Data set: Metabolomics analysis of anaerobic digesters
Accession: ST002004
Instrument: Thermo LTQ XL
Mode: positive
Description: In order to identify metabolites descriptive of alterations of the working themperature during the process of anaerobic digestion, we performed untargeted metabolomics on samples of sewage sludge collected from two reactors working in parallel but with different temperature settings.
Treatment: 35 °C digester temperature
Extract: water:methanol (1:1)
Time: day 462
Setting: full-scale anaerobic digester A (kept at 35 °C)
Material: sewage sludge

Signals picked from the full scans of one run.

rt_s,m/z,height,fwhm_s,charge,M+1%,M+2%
990,83.060,7.8e3,9,-,-,-
990,356.471,7.6e3,10,-,-,-
990,222.026,7.1e3,12,-,-,-
991,64.015,3.9e5,4,-,-,-
991,146.980,1.7e4,13,-,-,-
991,155.154,1.4e4,64,-,-,-
991,168.122,1.0e4,12,-,-,-
991,321.957,8.6e3,5,-,-,-
992,136.940,1.6e5,167,-,-,-
992,163.968,4.7e4,144,-,-,-
992,77.071,2.6e4,33,-,-,-
992,546.399,1.6e4,9,-,-,-
992,286.106,1.4e4,24,-,-,-
992,200.030,1.3e4,5,-,-,-
992,326.067,1.2e4,10,-,-,-
992,81.044,7.4e3,13,-,-,-
993,104.106,1.5e4,34,-,-,-
993,503.375,8.8e3,7,-,-,-
993,177.006,8.1e3,8,-,-,-
994,164.116,2.2e4,14,-,-,-
994,372.346,1.1e4,5,-,-,-
994,306.263,8.1e3,12,-,-,-
995,158.996,2.7e5,31,-,-,-
995,178.125,2.2e4,37,-,-,-
996,219.017,3.9e5,12,-,-,-
996,164.106,6.5e4,6,-,-,-
996,98.975,1.6e4,12,-,-,-
996,180.994,1.0e4,13,-,-,-
996,267.171,9.3e3,23,-,-,-
997,74.096,1.3e5,92,-,-,-
997,193.143,9.9e3,50,-,-,-
998,124.094,2.2e4,29,-,-,-
998,117.113,1.7e4,27,-,-,-
998,183.047,1.5e4,12,-,-,-
998,200.041,1.3e4,15,-,-,-
998,286.120,1.2e4,23,-,-,-
998,200.013,1.1e4,15,-,-,-
999,158.012,1.6e5,43,-,-,-
999,198.950,1.8e4,61,-,-,-
999,243.287,1.6e4,23,-,-,-
999,256.950,1.4e4,4,-,-,-
999,164.120,1.1e4,12,-,-,-
999,163.132,8.5e3,5,-,-,-
999,391.224,8.5e3,4,-,-,-
999,167.110,7.9e3,12,-,-,-
1000,241.528,1.1e4,7,-,-,-
1000,288.117,9.6e3,29,-,-,-
1000,320.978,9.4e3,9,-,-,-
1000,464.306,7.8e3,9,-,-,-
1000,325.073,1.6e4,50,-,-,-
1001,60.057,1.2e4,37,-,-,-
1001,109.076,9.9e3,6,-,-,-
1001,200.032,8.9e3,10,-,-,-
1001,325.069,8.9e3,10,-,-,-
1002,74.096,1.4e5,21,-,-,-
1002,138.938,2.1e4,48,-,-,-
1002,166.113,1.1e4,15,-,-,-
1002,191.022,1.1e4,38,-,-,-
1002,232.929,9.1e3,12,-,-,-
1002,157.999,8.4e3,17,-,-,-
1003,181.978,1.1e4,41,-,-,-
1004,139.999,7.9e3,6,-,-,-
1004,59.066,7.6e3,18,-,-,-
1004,195.122,7.0e3,10,-,-,-
1005,164.079,1.3e4,35,-,-,-
1005,164.140,1.2e4,40,-,-,-
1005,268.101,1.1e4,9,-,-,-
1006,65.019,8.1e3,18,-,-,-
1006,356.471,7.9e3,6,-,-,-
1006,217.104,7.8e3,6,-,-,-
1007,104.106,1.3e4,30,-,-,-
1008,105.042,1.6e4,20,-,-,-
1008,199.001,1.3e4,130,-,-,-
1008,330.336,1.2e4,11,-,-,-
1008,200.013,1.1e4,12,-,-,-
1008,411.321,1.1e4,6,-,-,-
1008,177.006,8.3e3,4,-,-,-
1008,146.099,8.1e3,19,-,-,-
1008,98.975,1.9e4,14,-,-,-
1008,96.921,1.4e4,18,-,-,-
1008,204.141,1.4e4,20,-,-,-
1008,139.989,9.1e3,24,-,-,-
1009,286.109,1.4e4,13,-,-,-
1009,256.947,1.2e4,7,-,-,-
1009,302.305,1.1e4,21,-,-,-
1009,524.305,1.0e4,11,-,-,-
1011,219.017,3.5e5,7,-,-,-
1012,358.011,1.3e4,16,-,-,-
1012,164.096,9.0e3,6,-,-,-
1014,112.895,2.2e4,21,-,-,-
1015,158.984,1.9e4,7,-,-,-
1015,159.999,1.0e4,22,-,-,-
1015,83.060,8.3e3,29,-,-,-
1015,168.122,7.7e3,9,-,-,-
1016,101.070,5.9e4,53,-,-,-
1016,358.367,9.9e3,14,-,-,-
1016,261.047,8.6e3,7,-,-,-
1016,177.007,6.9e3,18,-,-,-
1017,219.017,3.5e5,55,-,-,-
1017,165.109,1.7e5,12,1,6,-
1017,81.987,5.1e4,14,-,-,-
1017,274.273,9.3e3,17,-,-,-
1017,415.324,7.2e3,8,-,-,-
1017,59.061,2.6e4,5,-,-,-
1017,150.094,1.2e4,20,-,-,-
1017,307.488,9.6e3,10,-,-,-
1018,232.928,7.3e3,10,-,-,-
1019,88.075,9.0e4,92,-,-,-
1019,118.086,2.7e4,15,-,-,-
1019,163.132,8.3e3,13,-,-,-
1020,185.974,8.6e3,7,-,-,-
1020,372.347,7.0e3,12,-,-,-
1021,98.975,2.0e4,4,-,-,-
1021,256.951,1.2e4,19,-,-,-
1023,101.070,5.4e4,22,-,-,-
1023,200.027,3.1e4,29,-,-,-
1023,286.119,1.5e4,5,-,-,-
1023,455.349,9.3e3,5,-,-,-
1023,146.099,8.0e3,7,-,-,-
1024,288.117,1.2e4,12,-,-,-
1025,98.975,1.5e4,18,-,-,-
1025,268.102,1.1e4,33,-,-,-
1025,180.994,1.1e4,41,-,-,-
1025,164.099,1.1e4,8,-,-,-
1025,166.113,9.8e3,11,-,-,-
1025,262.981,7.5e3,4,-,-,-
1025,158.985,1.7e4,15,-,-,-
1025,117.113,1.7e4,27,-,-,-
1025,256.946,1.0e4,11,-,-,-
1025,306.263,9.2e3,18,-,-,-
1026,167.963,2.2e4,14,-,-,-
1026,208.990,1.8e4,20,-,-,-
1026,124.086,1.6e4,7,-,-,-
1026,98.000,7.9e3,15,-,-,-
1026,157.999,7.2e3,11,-,-,-
1027,200.018,2.3e4,12,-,-,-
1027,199.180,9.4e3,41,-,-,-
1028,66.149,1.2e4,173,-,-,-
1028,207.158,9.8e3,14,-,-,-
1028,168.122,9.3e3,8,-,-,-
1028,109.076,9.0e3,11,-,-,-
1029,196.952,2.5e5,61,-,-,-
1029,458.347,2.7e4,48,-,-,-
1030,81.987,4.2e4,21,-,-,-
1030,146.095,1.1e4,17,-,-,-
1030,411.321,9.6e3,37,-,-,-
1031,225.002,1.2e4,25,-,-,-
1031,183.061,1.1e4,37,-,-,-
1031,77.004,7.9e3,8,-,-,-
1032,165.109,1.8e5,15,-,-,-
1032,277.104,7.2e3,13,-,-,-
1033,101.070,5.7e4,14,-,-,-
1033,146.093,2.3e4,9,-,-,-
1033,104.107,1.6e4,23,-,-,-
1033,356.472,1.3e4,18,-,-,-
1033,114.892,1.1e4,47,-,-,-
1033,60.057,1.0e4,32,-,-,-
1033,246.206,3.3e4,98,-,-,-
1033,118.086,2.9e4,10,-,-,-
1033,139.989,9.9e3,25,-,-,-
1033,288.117,9.2e3,15,-,-,-
1033,406.202,8.6e3,7,-,-,-
1035,206.991,2.5e4,20,-,-,-
1035,150.094,1.3e4,19,-,-,-
1035,358.367,1.1e4,17,-,-,-
1035,105.042,1.1e4,12,-,-,-
1036,87.091,2.5e4,29,-,-,-
1036,112.895,2.5e4,65,-,-,-
1036,158.984,2.3e4,7,-,-,-
1037,325.072,1.7e4,14,-,-,-
1038,109.076,7.1e3,8,-,-,-
1039,435.251,1.6e4,11,-,-,-
1039,164.102,1.6e4,7,-,-,-
1039,256.951,1.4e4,28,-,-,-
1039,131.162,1.1e4,76,-,-,-
1039,274.274,8.6e3,35,-,-,-
1040,104.992,8.1e3,9,-,-,-
1041,166.113,1.0e4,13,-,-,-
1042,163.132,1.0e4,32,-,-,-
1042,81.520,7.9e3,15,-,-,-
1042,456.351,7.6e3,5,-,-,-
1042,241.528,1.2e4,11,-,-,-
1042,200.031,8.2e3,7,-,-,-
1042,183.061,7.0e3,18,-,-,-
1043,176.139,2.4e4,26,-,-,-
1043,114.091,1.7e4,79,-,-,-
1043,286.121,1.1e4,10,-,-,-
1043,158.987,9.7e3,8,-,-,-
1044,200.018,2.1e4,11,-,-,-
1044,98.975,2.0e4,9,-,-,-
1044,286.106,1.2e4,22,-,-,-
1044,124.086,1.1e4,27,-,-,-
1044,262.981,9.6e3,5,-,-,-
1044,330.336,7.1e3,6,-,-,-
1045,165.109,1.8e5,12,-,-,-
1045,287.116,8.4e4,69,-,-,-
1045,181.978,1.3e4,32,-,-,-
1045,200.042,1.2e4,13,-,-,-
1045,139.990,9.3e3,7,-,-,-
1045,256.947,8.5e3,10,-,-,-
